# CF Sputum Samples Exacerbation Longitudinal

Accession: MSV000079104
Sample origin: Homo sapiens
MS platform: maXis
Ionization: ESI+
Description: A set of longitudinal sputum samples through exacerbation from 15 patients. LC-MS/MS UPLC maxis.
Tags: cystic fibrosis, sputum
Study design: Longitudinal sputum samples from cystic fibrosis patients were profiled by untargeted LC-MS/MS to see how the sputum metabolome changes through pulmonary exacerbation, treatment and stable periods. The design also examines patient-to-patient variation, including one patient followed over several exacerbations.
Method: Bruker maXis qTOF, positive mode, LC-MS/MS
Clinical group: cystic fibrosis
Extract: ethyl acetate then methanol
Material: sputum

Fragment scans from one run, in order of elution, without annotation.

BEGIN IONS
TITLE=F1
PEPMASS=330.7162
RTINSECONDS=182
110.0725 515
120.0806 484
129.1031 999
130.0532 307
136.0760 689
173.1295 338
174.1360 343
187.1088 326
191.1412 307
212.1104 307
217.1506 315
231.0785 287
231.1754 430
234.1794 340
263.1451 419
268.1745 374
285.2063 712
290.8996 324
END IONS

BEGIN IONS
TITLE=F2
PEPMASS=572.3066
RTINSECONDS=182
129.1001 551
131.0811 448
198.0894 521
201.1238 844
203.1038 999
215.1393 577
231.1017 641
243.1297 448
277.1503 443
279.1353 435
303.1383 534
326.6622 547
330.1750 542
465.2302 452
507.2735 612
569.1982 542
569.3198 435
572.3089 525
END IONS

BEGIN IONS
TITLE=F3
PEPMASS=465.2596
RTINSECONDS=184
102.0571 463
120.0796 484
129.1053 497
182.0868 532
185.1293 643
191.0860 575
203.1053 780
215.1419 742
219.0774 489
226.0913 484
229.1584 515
243.1362 532
247.1298 999
263.1419 695
282.1491 532
334.1263 780
352.8748 472
457.2122 506
END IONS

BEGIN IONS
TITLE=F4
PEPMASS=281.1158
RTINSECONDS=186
103.0558 267
107.0498 220
120.0810 999
121.0844 290
129.1015 176
131.0515 198
136.0760 294
157.1090 195
199.0899 160
226.0830 164
246.0623 132
247.0780 142
249.1061 160
261.1260 205
262.1036 229
265.0885 139
275.1021 182
276.1413 144
END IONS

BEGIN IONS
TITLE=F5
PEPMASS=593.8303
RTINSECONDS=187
171.1131 445
215.1413 999
216.1422 550
229.1198 687
247.1388 426
253.1139 481
279.1307 976
330.1363 486
359.2185 614
374.1729 495
421.6665 591
425.1407 591
502.8061 609
576.3124 504
583.2877 486
587.1711 426
592.3165 522
593.8288 467
END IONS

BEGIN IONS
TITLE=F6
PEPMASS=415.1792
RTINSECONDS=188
120.0812 406
129.1029 568
136.0771 443
157.1356 423
159.1118 332
172.0744 477
173.0940 372
201.1244 315
217.0839 400
227.1763 329
240.1369 443
277.1191 403
287.1343 315
295.1641 999
299.1390 378
328.1556 508
393.6768 406
415.1786 352
END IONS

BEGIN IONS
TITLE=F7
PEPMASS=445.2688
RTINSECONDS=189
102.0571 588
110.0716 896
120.0806 999
129.1054 629
130.0636 248
132.1063 243
136.0764 515
143.0791 338
173.0948 946
177.1020 326
187.0571 278
187.1104 372
199.1807 250
201.0883 675
215.1373 439
226.1186 379
235.1213 246
243.1388 246
END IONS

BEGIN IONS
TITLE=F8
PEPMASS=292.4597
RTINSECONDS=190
102.0503 155
120.0808 999
130.1054 209
140.0051 145
147.0623 158
166.0879 158
169.1273 147
186.1355 149
187.1488 207
200.9427 155
241.0896 149
255.1097 143
259.0413 166
264.0338 226
264.0718 259
269.9255 178
282.0453 205
282.0771 178
END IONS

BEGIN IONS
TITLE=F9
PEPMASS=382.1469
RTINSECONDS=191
106.0651 981
114.0378 375
120.0820 240
127.0507 519
160.0438 657
173.0727 526
178.0879 999
187.0559 373
200.0389 245
201.0680 785
206.0824 285
213.0671 332
216.0676 236
217.0681 301
233.0945 373
247.0768 385
259.0750 343
285.1261 283
END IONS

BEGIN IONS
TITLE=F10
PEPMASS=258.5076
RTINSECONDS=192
102.0545 370
120.0819 999
130.0659 290
140.0820 290
156.1103 300
157.1107 308
166.0870 300
166.9293 279
191.1101 323
198.9175 293
201.9256 296
214.1940 341
218.9394 252
234.9415 433
243.0905 356
249.0420 258
253.0860 255
253.1687 590
END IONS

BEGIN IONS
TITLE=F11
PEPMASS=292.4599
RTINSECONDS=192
120.0795 823
129.1022 999
130.0827 346
136.0815 532
146.0639 512
164.1128 326
175.0457 387
195.1619 336
198.0625 356
200.0830 321
212.9285 321
222.1124 341
229.0409 331
240.9413 321
264.0775 371
283.1175 341
286.0784 778
288.0566 336
END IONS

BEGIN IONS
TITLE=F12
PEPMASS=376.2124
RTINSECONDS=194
68.0284 341
116.0692 687
120.0820 464
129.1024 573
215.1427 560
217.0796 628
229.1554 999
243.1363 371
263.1345 396
274.1336 312
276.1771 413
312.1512 362
312.9206 451
316.1336 333
334.0413 388
346.2785 350
357.2033 396
365.0623 316
END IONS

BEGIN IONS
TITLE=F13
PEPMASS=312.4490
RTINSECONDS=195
110.0712 535
120.0795 145
127.0886 217
129.1032 502
155.0796 254
156.0778 999
157.0806 135
157.1112 205
183.1503 131
187.0741 147
215.1422 135
225.1730 288
242.1998 594
269.2104 133
270.1978 253
271.2013 135
284.1276 193
300.1632 173
END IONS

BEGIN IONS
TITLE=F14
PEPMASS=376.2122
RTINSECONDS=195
110.0730 167
120.0829 206
126.0558 156
129.1037 355
132.1049 246
136.0781 206
156.0776 144
159.0911 238
166.0883 125
173.0921 143
185.0956 191
197.1279 169
215.1428 999
229.1554 193
243.1353 428
279.0986 158
280.0736 131
285.1602 165
END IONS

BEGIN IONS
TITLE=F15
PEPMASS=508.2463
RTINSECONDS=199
120.0802 198
129.1033 659
136.0763 277
159.0923 315
166.0879 319
184.0711 261
187.1428 196
191.0688 200
201.1288 208
202.0833 336
215.1395 222
230.0776 999
282.1479 206
284.1202 225
311.1850 214
336.1288 230
361.6669 222
412.2239 206
END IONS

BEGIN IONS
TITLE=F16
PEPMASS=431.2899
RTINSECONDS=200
110.0729 292
127.0506 193
128.1089 191
129.1031 466
136.0775 492
148.0801 195
159.1130 178
166.0872 219
173.1307 999
183.1122 185
186.1342 243
187.1081 430
201.1237 445
229.1151 228
229.1562 211
231.1208 217
330.9179 198
405.6879 211
END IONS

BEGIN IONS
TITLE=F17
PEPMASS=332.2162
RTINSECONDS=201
107.0479 130
110.0711 423
120.0806 352
129.1011 136
132.1026 177
136.0804 152
162.1032 143
166.0622 178
181.1092 210
210.1613 140
218.0674 164
235.1211 999
236.1245 195
294.1934 155
304.1800 161
305.0854 149
306.1579 280
330.1990 136
END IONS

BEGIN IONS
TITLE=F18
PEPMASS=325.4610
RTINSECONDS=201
107.0500 344
120.0816 999
129.1041 321
134.0438 330
149.0626 371
153.1037 515
170.0601 529
192.0770 330
197.1633 375
201.1278 366
235.0892 362
279.1318 389
280.1802 344
280.9503 339
285.0616 330
292.1242 357
297.0739 344
303.1522 330
END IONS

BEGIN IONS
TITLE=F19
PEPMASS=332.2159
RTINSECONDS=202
115.0861 240
119.0503 235
120.0816 324
132.1001 193
136.0774 664
165.0882 180
166.0614 291
207.1239 366
209.1033 349
210.1122 198
224.0334 166
235.1210 999
236.1283 200
237.1412 262
253.1694 211
260.1396 171
260.9217 180
286.0908 295
END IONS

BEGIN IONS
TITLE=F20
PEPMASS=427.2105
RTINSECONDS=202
116.0703 173
120.0813 720
129.1036 180
132.1024 119
136.0744 299
141.1039 118
144.0808 156
157.0624 129
159.1136 160
160.0916 131
162.0930 999
163.0977 152
166.0887 122
186.0921 140
198.0991 109
225.1411 122
228.1016 111
251.1237 108
END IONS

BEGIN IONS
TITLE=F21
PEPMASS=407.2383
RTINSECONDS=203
120.0816 174
128.1078 999
129.1092 120
136.0764 116
157.1351 202
166.0877 349
174.1141 114
185.1288 240
215.1408 96
223.1110 153
230.1408 166
241.1914 139
245.1886 237
246.1904 140
287.1990 847
288.1993 192
323.1972 257
324.1998 108
END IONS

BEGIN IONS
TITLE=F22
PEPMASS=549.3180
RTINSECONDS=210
132.1033 923
143.1189 370
187.0721 360
203.1389 909
213.1609 404
285.1540 619
369.1794 999
377.6760 356
427.2252 363
448.2516 491
448.7579 401
461.2619 356
486.2411 353
498.4889 356
509.3179 681
510.2994 408
527.3169 681
534.2787 373
END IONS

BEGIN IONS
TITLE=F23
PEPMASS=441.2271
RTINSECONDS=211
120.0804 309
128.1080 999
129.1049 194
130.0909 96
132.1033 69
136.0755 165
156.1021 74
166.0864 286
168.1039 73
183.1145 105
194.1165 70
195.1249 68
201.1254 114
208.0970 136
209.1411 72
229.1130 85
230.1392 195
357.1819 95
END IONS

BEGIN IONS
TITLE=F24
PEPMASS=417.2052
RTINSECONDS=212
110.0729 554
120.0809 999
129.1049 514
136.0777 525
143.1208 629
167.0834 367
215.1460 442
234.1366 367
245.1848 370
252.1500 388
263.1421 712
295.1564 327
297.1631 442
302.1205 341
321.1748 295
351.1134 392
397.7144 316
407.1732 478
END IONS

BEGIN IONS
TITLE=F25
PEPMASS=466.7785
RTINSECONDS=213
120.0818 307
129.1039 352
132.1039 547
136.0763 999
157.1379 271
177.1042 664
201.1261 619
205.0979 502
229.1171 321
243.1388 324
249.1591 371
260.1949 438
279.1337 469
295.1650 491
334.1455 315
352.8721 287
428.2854 363
464.2098 307
END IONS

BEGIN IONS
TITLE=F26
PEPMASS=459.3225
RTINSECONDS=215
110.0727 452
115.0881 421
120.0833 999
129.1006 509
130.0673 685
132.1024 501
166.0876 383
169.0626 291
170.0630 406
187.1438 471
197.1277 310
215.1380 666
241.1419 318
250.1213 368
279.1418 291
353.1917 299
388.3675 318
425.1220 314
END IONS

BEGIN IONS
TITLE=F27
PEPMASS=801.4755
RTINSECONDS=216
204.0915 316
287.1791 269
303.1695 309
357.1761 455
438.2391 347
456.2463 330
457.2400 279
500.2705 340
500.3129 849
553.3026 289
571.3093 999
587.3420 880
588.3567 360
653.3929 370
670.3785 537
671.3818 309
720.2917 272
801.4747 693
END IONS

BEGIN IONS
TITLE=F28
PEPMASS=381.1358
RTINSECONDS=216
92.0640 291
96.0846 279
120.0830 801
136.0770 999
167.0848 275
217.1397 295
237.1311 295
270.1119 283
283.1453 356
293.1183 433
298.1004 376
299.1218 295
300.1017 522
311.1078 279
325.6809 279
373.1503 307
373.1570 299
373.2913 295
END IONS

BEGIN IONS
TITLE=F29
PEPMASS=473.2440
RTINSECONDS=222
120.0811 192
129.1046 102
130.0645 91
156.1029 61
169.1344 154
171.1105 69
185.0591 86
186.0935 85
201.1247 257
215.1399 999
216.1410 68
229.1175 140
231.1136 273
240.1387 78
368.6760 62
393.6526 66
398.2118 112
470.7047 72
END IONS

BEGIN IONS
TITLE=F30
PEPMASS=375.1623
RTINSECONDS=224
120.0808 812
134.9440 379
201.1063 379
254.0905 363
277.7769 373
294.9050 459
298.1485 368
301.7262 383
315.1295 429
325.1458 368
339.1421 363
343.1230 419
346.1230 394
355.8918 519
362.1392 999
369.1522 580
369.6675 368
372.1732 439
END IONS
